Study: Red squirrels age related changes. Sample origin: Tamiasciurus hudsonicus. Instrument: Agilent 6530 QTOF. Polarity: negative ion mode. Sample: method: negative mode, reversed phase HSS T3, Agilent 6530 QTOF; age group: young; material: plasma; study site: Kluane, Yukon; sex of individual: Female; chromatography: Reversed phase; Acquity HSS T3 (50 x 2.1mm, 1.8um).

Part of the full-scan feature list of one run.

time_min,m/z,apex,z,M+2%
26.57,230.872,1.2e3,-,-
26.58,778.576,1.3e3,1,-
26.59,834.623,3.5e3,1,22
26.59,195.812,1.3e3,-,-
26.60,102.942,2.4e3,-,-
26.60,184.909,1.4e3,-,-
26.60,902.609,1.3e3,-,-
26.61,159.947,1.8e3,-,-
26.62,917.623,1.6e3,1,-
26.62,352.917,1.2e3,-,-
26.62,847.646,5.4e3,1,43
26.62,630.561,3.4e3,1,44
26.62,726.535,3.3e3,1,22
26.62,197.808,1.5e3,-,-
26.62,984.615,1.2e3,-,-
26.62,987.630,1.2e3,-,-
26.63,173.958,3.3e3,-,-
26.63,943.624,2.5e3,1,-
26.63,640.589,2.2e3,1,-
26.64,993.650,3.2e3,1,22
26.64,915.635,2.9e3,1,57
26.64,983.621,1.7e3,1,-
26.65,173.926,6.2e3,-,-
26.67,102.954,2.4e3,-,-
26.67,971.659,1.9e3,1,-
26.67,115.954,1.7e3,-,-
26.68,149.919,1.1e3,-,-
26.70,754.575,1.8e3,1,36
26.70,583.281,1.2e3,-,-
26.71,684.614,3.0e3,1,-
26.72,102.934,2.9e3,-,-
26.72,776.551,1.5e3,1,32
26.72,182.900,1.3e3,-,-
26.72,674.586,6.4e3,1,41
26.73,173.929,5.2e3,-,-
26.74,138.898,1.2e3,-,-
26.74,184.910,1.2e3,-,-
26.75,132.869,1.4e3,-,-
26.77,159.946,1.3e3,-,-
26.77,135.897,1.4e3,-,-
26.78,289.919,1.8e3,-,-
26.78,629.493,1.2e3,1,40
26.81,164.922,1.7e3,-,-
26.82,860.634,4.5e3,1,-
26.82,174.883,1.4e3,-,-
26.82,201.886,1.3e3,-,-
26.82,738.534,3.1e3,1,20
26.82,928.624,1.9e3,-,-
26.82,652.588,1.4e3,1,-
26.82,138.898,1.3e3,-,-
26.82,850.614,1.1e3,1,51
26.83,642.560,3.0e3,1,40
26.85,929.625,1.2e3,-,-
26.85,283.264,1.2e3,-,-
26.86,102.933,3.2e3,-,-
26.86,780.592,1.9e3,1,-
26.86,284.879,1.6e3,-,-
26.86,104.953,1.1e3,-,-
26.87,102.938,3.6e3,-,-
26.87,184.911,1.4e3,-,-
26.87,138.895,1.4e3,-,-
26.87,231.931,1.4e3,-,-
26.90,159.949,1.5e3,-,-
26.90,710.631,1.3e3,1,-
26.91,796.577,4.9e3,1,29
26.91,700.602,2.2e3,1,47
26.95,844.644,1.4e3,1,-
26.97,756.591,3.0e3,1,19
26.97,824.579,1.2e3,1,36
27.00,230.871,2.2e3,-,-
27.00,600.324,1.5e3,1,-
27.04,599.320,4.2e3,-,-
27.04,268.850,1.1e3,-,-
27.07,132.942,5.4e3,-,-
27.07,230.871,2.3e3,-,-
27.07,102.953,2.2e3,-,-
27.08,657.505,1.6e3,-,-
27.08,199.850,1.3e3,-,-
27.10,188.903,1.8e3,-,-
27.10,164.921,1.8e3,-,-
27.11,655.508,3.5e3,1,-
27.11,102.939,3.4e3,-,-
27.12,201.887,1.3e3,-,-
27.14,173.926,4.9e3,-,-
27.16,971.622,1.3e3,1,50
27.16,362.946,1.1e3,-,-
27.17,913.663,4.4e3,1,-
27.17,981.649,1.9e3,1,-
27.17,903.634,1.8e3,1,57
27.17,836.647,1.6e3,-,-
27.17,982.647,1.4e3,-,-
27.17,835.647,3.0e3,1,46
27.17,931.623,1.6e3,1,-
27.20,173.929,5.1e3,-,-
27.20,159.947,1.8e3,-,-
27.22,164.925,2.1e3,-,-
27.22,203.972,1.4e3,-,-
27.27,135.898,1.3e3,-,-
27.29,132.870,1.2e3,-,-
27.30,102.942,3.3e3,-,-
27.31,199.851,1.2e3,-,-
27.32,278.875,1.4e3,-,-
27.32,201.886,1.4e3,-,-
27.34,102.934,3.8e3,-,-
27.34,138.894,1.5e3,-,-
27.37,132.869,1.2e3,-,-
27.37,174.881,1.3e3,-,-
27.39,191.861,1.2e3,-,-
27.41,814.588,1.1e3,-,-
27.42,886.655,2.7e3,-,-
27.43,846.663,2.1e3,1,-
27.44,887.658,1.6e3,1,-
27.44,201.885,1.3e3,-,-
27.45,138.897,1.2e3,-,-
27.45,954.644,1.1e3,-,-
27.46,784.576,6.3e3,1,22
27.46,942.634,1.6e3,1,63
27.46,856.687,1.3e3,-,-
27.47,688.602,2.9e3,1,51
27.47,698.631,1.4e3,-,-
27.47,259.872,1.5e3,-,-
27.48,199.852,1.2e3,-,-
27.49,249.843,1.4e3,-,-
27.50,115.955,1.4e3,-,-
27.51,192.928,1.4e3,-,-
27.57,666.604,6.8e3,1,-
27.58,242.943,1.5e3,-,-
27.60,255.232,1.3e3,-,-
27.61,102.933,3.1e3,-,-
27.63,138.893,1.4e3,-,-
27.64,199.852,1.3e3,-,-
27.64,184.912,1.2e3,-,-
27.67,164.923,1.8e3,-,-
27.68,284.877,1.8e3,-,-
27.68,201.883,1.2e3,-,-
27.70,230.871,2.4e3,-,-
27.71,149.918,1.1e3,-,-
27.72,174.883,1.3e3,-,-
27.76,199.849,1.3e3,-,-
27.78,692.620,2.9e3,1,16
27.80,284.877,1.6e3,-,-
27.81,479.320,1.8e3,-,-
27.82,465.302,1.3e3,-,-
27.83,284.879,1.3e3,-,-
27.84,541.271,1.2e3,-,-
27.88,102.934,3.0e3,-,-
27.88,102.954,2.5e3,-,-
27.88,226.978,1.6e3,-,-
27.91,255.232,1.2e3,-,-
27.92,164.922,2.0e3,-,-
27.92,197.809,1.2e3,-,-
27.94,203.973,1.1e3,-,-
27.95,195.814,1.2e3,-,-
27.96,850.667,1.9e3,1,43
27.96,945.638,1.6e3,1,-
27.97,995.664,2.3e3,1,26
27.97,132.869,1.4e3,-,-
27.97,173.928,5.4e3,-,-
27.97,917.652,2.2e3,1,57
27.98,849.663,3.3e3,-,-
27.98,985.636,1.4e3,1,-
27.98,162.840,1.3e3,-,-
27.98,203.972,1.2e3,-,-
27.99,927.679,5.2e3,1,24
28.00,284.876,1.2e3,-,-
28.01,159.947,1.6e3,-,-
28.02,160.842,1.4e3,-,-
28.02,303.898,1.2e3,-,-
28.02,191.863,1.1e3,-,-
28.02,218.955,1.2e3,-,-
28.03,860.539,1.9e3,1,-
28.03,174.881,1.1e3,-,-
28.05,182.900,1.3e3,-,-
28.08,201.887,1.5e3,-,-
28.11,199.849,1.2e3,-,-
28.13,102.954,2.8e3,-,-
28.13,201.883,1.4e3,-,-
28.16,164.924,2.0e3,-,-
28.17,164.920,1.7e3,-,-
28.17,174.882,1.3e3,-,-
28.19,754.567,3.3e3,-,-
28.19,231.932,1.1e3,-,-
28.21,102.933,3.5e3,-,-
28.22,658.591,2.6e3,1,46
28.22,755.568,1.9e3,1,-
28.22,218.956,1.3e3,-,-
28.22,668.620,1.3e3,1,-
28.22,184.909,1.2e3,-,-
28.22,203.885,1.1e3,-,-
28.23,284.879,1.6e3,-,-
28.25,102.944,3.1e3,-,-
28.26,283.265,1.2e3,-,-
28.28,249.843,1.3e3,-,-
28.31,259.874,1.1e3,-,-
28.32,712.646,1.7e3,-,-
28.35,289.919,1.4e3,-,-
28.36,702.617,4.1e3,1,49
28.36,201.883,1.2e3,-,-
28.36,174.880,1.1e3,-,-
28.38,199.850,1.1e3,-,-
28.42,102.954,2.9e3,-,-
28.45,780.580,1.4e3,1,-
28.46,164.923,2.1e3,-,-
28.49,680.620,5.0e3,1,-
28.52,102.944,3.0e3,-,-
28.53,138.895,1.6e3,-,-
28.58,959.753,1.4e3,-,-
28.59,230.872,2.0e3,-,-
28.59,159.947,1.5e3,-,-
28.60,284.877,1.6e3,-,-
28.63,201.884,1.2e3,-,-
28.66,949.725,1.6e3,1,-
28.66,191.862,1.2e3,-,-
28.67,384.935,1.2e3,-,-
28.72,960.755,1.1e3,-,-
28.78,102.944,3.1e3,-,-
28.84,284.880,1.4e3,-,-
28.85,138.894,1.4e3,-,-
28.87,164.923,2.3e3,-,-
28.88,173.928,4.7e3,-,-
28.89,949.723,1.1e3,-,-
28.92,130.878,1.2e3,-,-
28.93,201.888,1.2e3,-,-
29.00,284.877,1.5e3,-,-
29.02,218.957,1.4e3,-,-
29.05,242.945,1.5e3,-,-
29.08,184.908,1.1e3,-,-
29.13,102.933,3.1e3,1,-
29.18,138.897,1.2e3,-,-
29.21,201.887,1.4e3,-,-
29.22,102.933,3.2e3,-,-
29.22,159.947,1.4e3,-,-
29.22,218.958,1.3e3,-,-
29.23,173.925,3.6e3,-,-
29.24,768.582,2.1e3,1,-
29.24,672.608,1.6e3,-,-
29.26,188.903,1.9e3,-,-
29.27,164.921,2.0e3,-,-
29.29,135.897,1.8e3,-,-
29.29,184.910,1.2e3,-,-
29.30,159.947,1.3e3,-,-
29.31,384.933,1.1e3,-,-
29.32,102.944,3.2e3,-,-
29.32,191.861,1.2e3,-,-
29.33,249.844,1.1e3,-,-
29.36,115.954,1.3e3,-,-
29.41,255.230,1.2e3,1,-
29.42,284.878,1.4e3,-,-
29.43,102.954,3.0e3,-,-
29.43,180.973,1.3e3,-,-
29.47,102.933,3.1e3,-,-
29.55,783.586,1.4e3,1,-
29.56,694.637,6.7e3,1,16
29.56,101.024,2.7e3,-,-
29.58,778.587,1.1e3,1,-
29.62,218.955,1.2e3,-,-
29.63,860.540,1.3e3,-,-
29.63,184.908,1.2e3,-,-
29.68,102.954,2.5e3,-,-
29.77,230.873,1.5e3,-,-
29.87,164.923,2.1e3,-,-
29.87,218.958,1.4e3,-,-
